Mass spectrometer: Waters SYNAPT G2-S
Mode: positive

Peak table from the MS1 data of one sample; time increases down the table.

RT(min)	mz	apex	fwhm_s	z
14.07	281.1708	1.0e3	126	-
14.07	797.4078	1.0e3	78	-
14.07	442.2250	6.9e2	69	-
14.07	462.2878	6.8e2	110	-
14.07	775.3965	6.7e2	29	-
14.07	802.4129	5.3e2	29	-
14.07	752.2287	4.4e2	32	-
14.13	309.2181	9.9e2	29	-
14.13	146.9801	5.4e2	37	-
14.13	827.3946	5.3e2	29	-
14.13	457.2690	4.8e2	24	-
14.21	445.2617	9.4e2	172	-
14.21	506.3129	8.6e2	155	-
14.21	597.3118	7.7e2	62	-
14.27	477.2958	8.6e2	114	-
14.27	822.4040	8.3e2	29	-
14.27	811.4092	7.8e2	69	-
14.27	764.3753	4.5e2	33	-
14.35	429.0863	7.4e2	32	-
14.35	307.2012	6.7e2	69	-
14.35	359.0223	4.4e2	25	-
14.41	632.8296	8.5e2	29	-
14.41	815.4056	7.8e2	78	-
14.41	328.2090	6.0e2	32	-
14.49	550.3394	8.0e2	89	-
14.49	796.3891	6.9e2	29	-
14.49	792.4007	6.7e2	41	-
14.49	338.1804	4.4e2	29	-
14.49	252.1944	4.0e2	41	-
14.55	252.1690	8.0e2	110	-
14.55	839.0844	7.9e2	54	-
14.55	441.2173	7.7e2	40	-
14.55	798.4032	6.0e2	24	-
14.55	122.0820	5.4e2	37	-
14.55	309.1828	5.2e2	29	-
14.55	181.1589	4.5e2	69	-
14.61	358.3048	8.4e2	57	-
14.61	170.1293	7.5e2	69	-
14.61	802.4021	6.8e2	52	-
14.61	331.1895	5.0e2	57	-
14.61	520.3289	5.0e2	45	-
14.61	157.0432	4.3e2	64	-
14.61	133.0979	4.0e2	29	-
14.61	312.2131	3.8e2	40	-
14.69	668.3479	1.0e3	90	2
14.69	356.2886	7.9e2	123	-
14.69	774.9027	5.6e2	45	-
14.69	810.4204	5.1e2	62	-
14.69	119.0706	4.5e2	36	-
14.69	164.1284	3.8e2	37	-
14.75	168.0473	1.0e3	414	-
14.75	821.4208	7.4e2	41	-
14.75	395.3091	6.9e2	91	-
14.75	178.9502	5.5e2	86	-
14.75	399.3565	5.2e2	57	-
14.83	845.4259	8.0e2	45	-
14.83	458.2194	7.5e2	77	-
14.83	228.1026	5.5e2	42	-
14.83	833.4368	5.0e2	29	-
14.89	739.3843	4.7e2	24	-
14.97	459.2822	4.8e2	29	-
15.03	476.3038	4.6e2	86	-
15.03	178.1220	4.1e2	33	-
15.03	608.3798	3.8e2	33	-
15.08	175.1182	8.7e2	65	-
15.08	177.1119	8.4e2	110	-
15.08	347.3116	5.8e2	40	-
15.08	306.3055	5.7e2	40	-
15.08	786.5948	5.1e2	15	1
15.08	186.0581	5.0e2	49	-
15.08	335.1251	4.4e2	37	-
15.17	261.1288	5.6e2	57	-
15.17	318.2762	4.2e2	37	-
15.17	180.1008	3.6e2	17	-
15.17	376.0963	3.5e2	20	-
15.22	158.0958	9.4e2	111	-
15.22	415.2519	6.0e2	33	-
15.22	231.0650	5.9e2	78	-
15.30	351.0948	7.4e2	50	-
15.30	119.0887	6.7e2	94	-
15.30	151.8619	6.6e2	82	-
15.30	577.1214	6.1e2	20	-
15.30	689.2058	6.1e2	29	-
15.30	129.1022	4.3e2	20	-
15.36	225.1450	5.5e2	20	-
15.36	332.1787	4.9e2	29	-
15.36	242.2832	4.4e2	29	-
15.36	153.1387	4.0e2	20	-
15.44	326.3770	6.4e2	118	-
15.50	122.9801	9.1e2	135	-
15.50	474.9995	8.0e2	140	-
15.50	212.1633	6.3e2	81	-
15.56	839.6475	1.0e3	20	-
15.56	359.0226	9.6e2	49	-
15.56	213.9104	7.5e2	49	-
15.56	162.0087	7.4e2	61	-
15.56	845.7262	7.3e2	41	-
15.56	181.0332	6.6e2	118	-
15.56	149.0448	6.4e2	61	-
15.56	153.8590	6.0e2	77	-
15.64	344.9927	9.7e2	37	-
15.64	283.8176	6.9e2	25	-
15.64	752.2334	6.3e2	57	-
15.64	838.2204	6.1e2	32	-
15.70	773.6567	1.0e3	25	1
15.70	413.2638	9.7e2	78	-
15.70	801.6183	8.9e2	25	-
15.70	835.7293	8.7e2	37	-
15.70	341.8703	8.6e2	54	-
15.70	785.6591	8.3e2	17	-
15.70	811.6730	8.0e2	20	-
15.70	429.2397	7.0e2	33	-
15.70	599.5005	5.5e2	20	-
15.70	325.2099	5.3e2	123	-
15.70	418.9936	5.2e2	33	-
15.78	371.0994	1.1e3	243	-
15.78	361.3661	1.0e3	29	-
15.78	282.9922	7.9e2	98	-
15.78	123.0556	5.7e2	103	-
15.84	509.4532	1.1e3	37	-
15.84	839.7056	1.1e3	29	-
15.84	787.6078	7.1e2	66	-
15.92	223.0627	1.0e3	177	-
15.92	286.9870	1.0e3	46	-
15.92	601.5162	8.4e2	29	-
15.92	563.4986	7.7e2	32	-
15.92	210.9901	7.1e2	83	-
15.92	754.6961	7.0e2	25	-
15.92	270.9703	6.8e2	32	-
15.92	369.3504	6.3e2	34	-
15.98	191.0005	8.9e2	66	-
15.98	290.1737	8.7e2	264	-
15.98	807.7123	8.1e2	70	-
15.98	339.8718	6.8e2	49	-
15.98	268.9953	6.5e2	57	-
16.04	579.5289	1.0e3	29	-
16.04	224.1638	8.1e2	246	-
16.04	135.0808	5.7e2	58	-
16.04	101.0601	4.9e2	25	-
16.04	164.1057	3.9e2	46	-
16.18	308.0242	6.6e2	37	-
16.18	290.0134	5.9e2	110	-
16.18	235.1807	4.1e2	17	-
16.26	359.0079	7.5e2	110	-
16.26	269.9783	6.5e2	86	-
16.26	192.9797	5.5e2	20	-
16.26	754.6375	5.4e2	46	-
16.26	351.0970	5.2e2	58	-
16.32	223.0269	9.7e2	112	-
16.32	696.6458	7.9e2	70	-
16.32	540.4437	4.3e2	29	-
16.40	726.2301	9.5e2	20	-
16.40	136.0620	6.8e2	147	-
16.40	783.6475	4.3e2	29	-
16.40	281.0130	4.2e2	37	-
16.46	844.6906	9.1e2	36	-
16.46	173.0779	8.7e2	41	-
16.46	431.0801	8.3e2	37	-
16.46	457.2692	7.6e2	131	-
16.46	579.5340	7.4e2	20	-
16.46	283.0295	6.4e2	54	-
16.46	165.9909	5.6e2	91	-
16.46	222.0839	5.5e2	34	-
16.46	427.3841	5.4e2	20	-
16.46	820.7437	5.1e2	37	-
16.46	147.0659	4.8e2	58	-
16.46	665.4550	4.4e2	24	-
16.52	328.9617	9.7e2	152	-
16.52	130.1592	9.4e2	32	-
16.52	195.1589	9.2e2	46	-
16.52	301.0030	9.0e2	128	-
16.52	307.2015	6.9e2	78	-
16.52	252.1957	6.7e2	181	-
16.52	181.1577	6.4e2	164	-
16.52	424.3605	4.4e2	25	-
16.60	690.1972	8.7e2	61	-
16.60	344.9904	8.6e2	181	-
16.60	357.2094	6.8e2	29	-
16.60	262.1800	6.7e2	58	-
16.66	358.0645	8.5e2	29	-
16.66	808.7226	7.7e2	91	-
16.66	149.0444	6.0e2	25	-
16.66	207.1487	5.1e2	17	-
16.66	672.5313	5.1e2	37	-
16.66	127.1125	5.0e2	46	-
16.74	505.1016	8.5e2	259	-
16.74	473.3950	6.3e2	73	-
16.74	345.9882	5.5e2	58	-
16.74	766.6891	5.5e2	41	-
16.74	680.4769	4.4e2	54	-
16.74	778.6721	3.8e2	29	-
16.80	380.2937	9.8e2	95	-
16.80	118.0654	8.4e2	247	-
16.80	577.1231	8.2e2	81	-
16.80	556.4347	7.7e2	61	-
16.80	608.3824	7.6e2	74	-
16.80	418.0329	7.3e2	70	-
16.80	787.6143	6.2e2	32	-
16.80	792.6722	6.0e2	66	-
16.80	754.6902	5.6e2	29	-
16.80	109.1015	5.2e2	58	-
16.80	324.1993	4.6e2	25	-
16.80	445.0806	4.6e2	34	-
16.88	628.4926	7.7e2	238	-
16.88	139.9879	6.9e2	107	-
16.88	248.0580	6.6e2	136	-
16.88	445.1169	6.5e2	29	-
16.88	523.5975	5.5e2	37	-
16.94	358.0110	8.2e2	181	-
16.94	253.1430	7.2e2	137	-
16.94	279.2058	6.7e2	32	-
16.94	101.0599	5.9e2	46	-
16.94	278.8362	4.8e2	54	-
16.94	603.5309	4.7e2	42	-
17.00	215.1265	9.2e2	74	-
17.00	308.0246	7.8e2	98	-
17.00	227.2007	7.4e2	86	-
17.00	490.0514	6.4e2	98	-
17.00	765.5362	6.4e2	34	-
17.00	126.9599	5.3e2	74	-
17.00	452.3918	4.4e2	41	-
17.08	328.2071	8.9e2	29	-
17.08	265.0191	8.8e2	161	-
17.08	195.1119	7.8e2	238	-
17.08	499.1499	7.6e2	148	-
17.08	644.4900	7.0e2	164	-
17.08	151.1228	6.1e2	29	-
17.08	107.0858	5.8e2	34	-
17.14	182.1713	6.5e2	32	-
17.14	162.0912	6.1e2	164	-
17.14	607.3857	6.0e2	70	-
17.14	185.1177	5.2e2	58	-
17.14	787.5983	4.9e2	41	-
17.14	369.4277	4.7e2	29	-
17.22	843.6832	9.1e2	54	-
17.22	319.2816	7.6e2	98	-
17.22	520.1364	7.4e2	227	-
17.22	198.1850	6.3e2	107	-
17.22	681.4827	6.3e2	127	-
17.22	222.0836	5.4e2	58	-
17.28	600.4635	9.5e2	193	-
17.28	173.1323	7.3e2	41	-
17.28	760.5590	7.1e2	25	-
17.28	672.5228	6.9e2	61	-
17.28	374.3377	6.2e2	32	-
17.28	789.6334	5.3e2	34	-
17.28	776.2270	5.2e2	29	-
17.36	811.7493	9.1e2	83	-
17.36	182.1736	8.2e2	110	-
17.36	280.0953	8.0e2	136	-
17.36	307.1999	7.6e2	198	-
17.36	807.7169	6.7e2	112	-
17.36	651.1405	6.5e2	78	-
17.36	792.7009	6.1e2	82	-
17.36	696.4308	6.1e2	46	-
17.36	358.0423	5.8e2	58	-
17.36	399.3551	5.8e2	108	-
17.36	313.3194	5.8e2	86	-
17.36	769.7033	4.9e2	44	-
17.36	441.3187	4.4e2	37	-
17.42	280.1892	8.0e2	168	-
17.42	788.6109	7.1e2	66	-
17.42	665.4557	7.0e2	156	-
17.42	191.0550	6.2e2	66	-
17.42	577.5131	6.0e2	20	-
17.42	271.1523	4.9e2	41	-
17.42	280.2721	3.9e2	37	-
17.48	325.2105	9.4e2	61	-
17.48	220.1691	8.8e2	139	-
17.48	153.1385	8.6e2	213	-
17.48	751.5184	8.2e2	115	-
17.48	848.7464	7.8e2	83	-
17.48	431.0839	7.4e2	152	-
17.48	459.2782	6.4e2	66	-
17.48	540.1587	5.9e2	41	-
17.48	783.1403	4.7e2	29	-
17.48	268.2980	4.5e2	37	-
17.48	732.5414	4.3e2	24	-
17.56	234.1846	9.5e2	188	-
17.56	816.6359	7.8e2	61	-
17.56	846.7531	7.3e2	95	-
17.56	164.1070	6.8e2	197	-
17.56	436.3543	6.2e2	37	-
17.56	457.2684	6.0e2	94	-
17.56	526.4279	5.7e2	131	-
17.56	391.2831	5.3e2	49	-
17.62	797.7319	9.3e2	46	-
17.62	711.2031	8.7e2	78	-
17.62	251.1765	7.8e2	29	-
17.62	241.2342	7.3e2	210	-
17.62	831.6719	7.3e2	173	-
17.62	540.4440	7.0e2	267	-
17.62	312.3603	6.9e2	78	-
17.62	814.6281	6.6e2	73	-
17.62	277.1882	5.4e2	32	-
17.62	714.5792	5.0e2	34	-
17.70	212.1641	1.1e3	120	-
17.70	786.5924	1.0e3	152	-
17.70	292.1895	9.6e2	115	-
17.70	723.5058	9.4e2	152	-
17.70	564.3558	7.9e2	164	-
17.70	847.7460	6.2e2	98	-
17.70	290.0137	6.0e2	58	-
17.70	764.5375	5.6e2	34	-
17.70	482.4012	5.5e2	74	-
17.70	109.1013	5.4e2	20	-
17.70	836.7732	5.2e2	32	-
17.76	556.4386	1.0e3	205	-
17.76	344.2268	6.1e2	41	-
17.76	179.1178	5.6e2	62	-
17.76	208.1327	4.8e2	37	-
17.84	163.0752	9.7e2	311	-
17.84	487.5026	9.4e2	124	-
17.84	170.1171	8.0e2	267	-
17.84	845.6789	6.9e2	107	-
17.84	614.4786	6.8e2	157	-
17.84	235.1789	5.9e2	49	-
17.84	549.4813	5.9e2	29	-
17.84	297.0196	5.8e2	70	-
17.84	211.1801	5.6e2	24	-
17.84	105.0708	5.1e2	46	-
17.84	193.1697	5.1e2	49	-
17.90	358.0680	8.7e2	140	-
17.90	848.7746	7.4e2	25	-
17.90	241.2713	7.2e2	128	-
17.90	202.1799	6.8e2	71	-
17.90	409.1817	6.6e2	74	-
17.90	806.7142	6.2e2	119	-
17.90	696.6499	5.9e2	41	-
17.90	752.6336	5.6e2	78	-
17.90	250.1808	5.5e2	37	-
17.90	839.2322	4.9e2	34	-
17.96	262.1793	8.5e2	29	-
17.96	261.1952	7.5e2	110	-
17.96	423.2388	7.4e2	103	-
17.96	173.0787	7.2e2	124	-
17.96	358.0642	7.1e2	49	-
17.96	198.9901	7.0e2	284	-
17.96	355.2892	6.8e2	74	-
17.96	590.4194	6.3e2	46	-
17.96	846.7417	5.8e2	20	-
17.96	803.6424	5.0e2	44	-
17.96	475.0014	4.8e2	20	-
17.96	230.1394	4.1e2	37	-
18.04	371.3245	8.6e2	198	-
18.04	347.3121	7.7e2	115	-
18.04	546.3967	6.3e2	103	-
18.04	305.1846	6.3e2	132	-
18.04	173.1319	6.0e2	20	-
18.04	314.2823	5.9e2	29	-
18.04	147.0658	5.1e2	49	-
18.04	165.1382	5.1e2	29	-
18.04	473.3966	4.3e2	32	-
18.10	388.3880	9.0e2	50	-
18.10	787.6029	8.9e2	29	-
18.10	804.2463	7.1e2	34	-
18.10	834.7532	6.7e2	24	-
18.10	402.3540	5.3e2	29	-
18.10	225.1605	4.9e2	73	-
18.10	832.6798	4.6e2	53	-
18.10	282.9923	4.5e2	54	-
18.18	224.0586	9.2e2	181	-
18.18	225.1952	9.2e2	201	-
18.18	237.1588	9.1e2	180	-
18.18	843.6769	7.8e2	103	-
18.18	783.7186	6.1e2	22	-
18.18	557.4412	4.9e2	42	-
18.24	322.2107	1.0e3	198	-
18.24	181.1332	9.0e2	144	-
18.24	672.5203	7.7e2	50	-
18.24	754.2374	7.6e2	161	-
18.24	315.1758	6.4e2	70	-
18.24	239.1751	5.3e2	73	-
18.24	523.4671	5.2e2	44	-
18.24	158.1903	4.6e2	37	-
18.24	372.0969	4.6e2	25	-
18.32	328.2072	1.1e3	103	-
18.32	282.2053	1.1e3	74	-
18.32	797.7384	9.8e2	86	-
18.32	167.1543	8.8e2	181	-
18.32	374.3370	8.5e2	25	-
18.32	584.4675	8.2e2	264	-
18.32	362.3676	7.8e2	221	-
18.32	207.1482	7.5e2	119	-
18.32	308.2326	6.2e2	29	-
18.32	248.0563	5.3e2	24	-
18.38	228.1017	9.2e2	169	-
18.38	312.3620	8.9e2	34	-
18.38	427.3863	7.6e2	201	-
18.38	684.5609	7.2e2	37	-
18.38	845.6919	7.2e2	74	-
18.38	728.5931	7.0e2	58	-
18.38	833.7254	6.4e2	127	-
18.38	634.4481	5.7e2	49	-
18.38	279.2049	5.4e2	32	-
18.38	184.1694	5.3e2	42	-
18.38	828.5080	4.3e2	37	-
18.44	836.7502	9.6e2	110	-
18.44	688.5149	7.2e2	58	-
18.44	376.3548	7.1e2	103	-
